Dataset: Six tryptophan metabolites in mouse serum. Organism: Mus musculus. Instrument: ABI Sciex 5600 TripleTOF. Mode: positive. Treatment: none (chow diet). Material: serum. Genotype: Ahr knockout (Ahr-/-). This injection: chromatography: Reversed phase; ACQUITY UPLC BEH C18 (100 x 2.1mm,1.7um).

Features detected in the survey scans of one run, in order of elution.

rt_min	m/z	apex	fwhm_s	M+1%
5.18	68.993	1.7e2	210	-
5.18	177.053	6.0e1	34	-
5.22	239.089	1.1e3	10	-
5.22	175.033	1.4e2	10	-
5.22	167.916	4.8e1	21	-
5.27	485.272	3.7e2	16	-
5.27	148.039	1.3e2	13	-
5.27	126.960	8.9e1	49	-
5.27	226.015	5.9e1	10	-
5.31	299.045	8.0e2	5	-
5.31	249.070	4.6e2	10	-
5.31	457.266	3.1e2	13	-
5.31	463.124	2.7e2	21	-
5.31	129.053	1.8e2	13	-
5.31	361.238	1.8e2	8	-
5.31	243.055	1.6e2	21	-
5.31	127.075	1.5e2	13	-
5.31	305.157	1.3e2	21	-
5.31	83.049	9.8e1	21	-
5.31	317.057	7.4e1	26	-
5.31	255.121	6.2e1	23	-
5.31	267.120	5.7e1	18	-
5.35	355.111	1.7e2	13	-
5.35	302.052	1.3e2	10	-
5.35	185.115	1.2e2	52	-
5.35	301.142	1.1e2	47	-
5.35	157.084	7.2e1	23	-
5.35	114.091	6.2e1	31	-
5.40	241.105	1.3e3	10	-
5.40	333.152	7.8e2	10	-
5.40	183.101	4.5e2	10	-
5.40	638.351	2.5e2	13	59
5.40	137.096	2.0e2	13	-
5.40	167.107	6.7e1	36	-
5.40	255.061	5.4e1	18	-
5.44	379.192	2.8e2	10	-
5.44	507.116	1.3e2	21	-
5.44	265.104	8.8e1	13	-
5.44	257.144	7.1e1	34	-
5.44	193.921	6.8e1	34	-
5.44	84.959	6.4e1	36	-
5.44	120.080	6.2e1	23	-
5.44	138.973	5.2e1	21	-
5.44	136.922	4.3e1	23	-
5.48	215.125	3.5e2	21	12
5.48	346.197	2.7e2	21	-
5.48	91.053	2.4e2	10	-
5.48	360.067	2.4e2	16	-
5.48	765.414	1.0e2	13	-
5.48	191.069	8.6e1	18	-
5.48	131.967	5.0e1	18	-
5.53	563.231	9.7e2	16	60
5.53	243.121	3.9e2	28	-
5.53	193.083	1.1e2	16	-
5.53	307.584	9.9e1	31	-
5.53	223.094	7.7e1	39	-
5.53	210.924	6.2e1	16	-
5.53	98.984	5.3e1	36	-
5.53	145.954	4.8e1	13	-
5.57	95.085	1.2e3	10	-
5.57	167.069	1.1e2	18	-
5.61	289.162	1.1e3	23	-
5.61	596.342	6.2e2	10	-
5.61	413.262	2.8e2	16	-
5.61	145.048	2.1e2	13	-
5.61	164.920	1.8e2	26	-
5.61	122.096	1.6e2	36	-
5.61	261.130	1.5e2	18	-
5.61	361.232	1.4e2	8	-
5.61	108.080	6.6e1	62	-
5.61	154.967	5.3e1	31	-
5.66	361.184	1.8e2	13	-
5.66	174.055	7.0e1	13	-
5.70	302.196	6.0e2	18	-
5.70	767.425	2.1e2	21	-
5.74	303.139	6.0e2	16	-
5.74	307.111	4.9e2	13	-
5.83	283.115	1.1e3	16	-
5.83	563.238	5.0e2	13	-
5.83	267.119	4.3e2	10	-
5.83	737.419	3.9e2	16	-
5.83	569.256	2.5e2	10	-
5.83	427.753	2.0e2	21	-
5.83	209.114	1.9e2	8	-
5.83	195.912	1.8e2	57	-
5.87	377.177	1.0e3	8	-
5.87	124.963	3.9e2	13	-
5.87	451.215	2.5e2	13	-
5.87	236.165	1.7e2	18	-
5.87	82.996	1.3e2	207	-
5.92	225.110	1.1e3	16	-
5.92	499.287	4.9e2	21	-
5.92	167.106	3.2e2	10	-
5.96	213.110	7.8e2	8	-
5.96	199.096	1.6e2	18	-
5.96	203.051	1.1e2	26	-
5.96	131.929	1.0e2	67	-
5.96	159.963	7.7e1	16	-
6.00	231.122	1.0e3	13	-
6.00	195.099	7.0e2	8	-
6.00	331.171	2.9e2	10	-
6.00	860.488	2.9e2	10	-
6.00	626.347	1.5e2	10	-
6.00	341.094	1.4e2	28	-
6.00	719.922	1.2e2	13	-
6.00	142.938	5.7e1	13	-
6.05	181.083	3.8e2	10	-
6.09	139.074	4.8e2	8	-
6.09	259.151	3.0e2	18	23
6.09	708.410	2.6e2	10	-
6.09	343.218	1.5e2	16	-
6.13	373.146	8.5e2	23	-
6.13	140.068	5.8e2	80	-
6.13	311.206	4.5e2	10	-
6.13	356.265	4.0e2	13	-
6.13	275.160	3.8e2	16	-
6.13	328.233	2.1e2	13	-
6.13	971.552	1.8e2	21	-
6.17	255.119	9.3e2	13	-
6.17	197.116	3.9e2	10	-
6.17	434.192	3.5e2	16	-
6.17	55.010	1.7e2	10	-
6.22	211.143	8.4e2	13	-
6.22	347.167	3.5e2	16	-
6.22	393.208	2.3e2	16	-
6.22	771.292	2.0e2	16	-
6.22	303.136	1.7e2	28	-
6.22	235.167	1.5e2	13	-
6.22	245.077	1.3e2	16	-
6.22	359.200	9.1e1	16	-
6.22	307.583	8.1e1	23	-
6.26	421.206	6.5e2	13	-
6.26	771.790	3.6e2	10	-
6.26	217.105	2.9e2	16	-
6.26	398.752	1.4e2	16	-
6.26	98.961	1.2e2	49	-
6.26	114.970	1.1e2	67	-
6.26	249.184	1.1e2	78	-
6.26	108.080	9.3e1	60	-
6.26	133.927	9.0e1	26	-
6.26	62.866	7.7e1	41	-
6.30	610.356	6.5e2	16	-
6.30	818.475	4.1e2	16	47
6.30	475.290	1.1e2	18	-
6.35	313.061	8.7e2	18	-
6.35	125.059	4.9e2	18	-
6.35	538.822	3.0e2	13	-
6.35	143.070	2.1e2	23	-
6.35	561.807	1.1e2	13	-
6.35	625.336	1.1e2	26	-
6.35	293.134	5.7e1	13	-
6.39	166.086	1.3e3	21	-
6.39	299.147	6.7e2	13	-
6.39	125.095	5.6e2	8	-
6.39	183.101	3.6e2	18	-
6.39	255.056	3.6e2	18	-
6.39	232.986	3.6e2	18	-
6.39	225.110	2.9e2	10	-
6.39	929.544	2.2e2	16	-
6.39	205.082	1.9e2	21	-
6.39	887.028	1.7e2	10	-
6.39	313.144	1.5e2	39	-
6.39	384.310	1.5e2	36	-
6.39	207.099	1.3e2	57	-
6.39	874.493	1.3e2	16	-
6.43	188.070	5.6e2	18	-
6.43	181.085	2.3e2	13	-
6.43	223.095	1.9e2	36	-
6.43	128.950	1.5e2	65	-
6.43	595.331	1.2e2	31	-
6.48	360.213	5.8e2	16	-
6.48	722.426	2.9e2	21	-
6.48	848.485	2.1e2	36	-
6.48	115.963	1.7e2	13	-
6.48	586.363	1.5e2	16	-
6.48	650.865	1.3e2	18	-
6.48	281.196	1.3e2	13	-
6.48	627.830	9.5e1	16	-
6.48	114.091	5.4e1	23	-
6.52	303.178	8.1e2	16	15
6.52	429.268	6.7e2	13	-
6.52	355.233	6.6e2	10	-
6.52	372.261	5.9e2	10	-
6.52	459.096	5.6e2	13	-
6.52	532.304	3.3e2	16	-
6.52	227.126	2.9e2	16	-
6.52	649.888	2.3e2	8	-
6.52	454.286	2.2e2	18	-
6.52	509.817	2.2e2	18	-
6.52	959.554	2.1e2	21	-
6.52	476.265	1.8e2	21	-
6.52	594.356	1.8e2	21	-
6.52	671.872	1.4e2	28	-
6.52	279.094	1.3e2	49	-
6.52	55.934	1.1e2	75	-
6.56	608.339	3.0e2	16	-
6.56	185.115	2.5e2	34	-
6.61	299.146	8.8e2	8	-
6.61	721.422	6.4e2	21	-
6.61	308.208	5.5e2	13	-
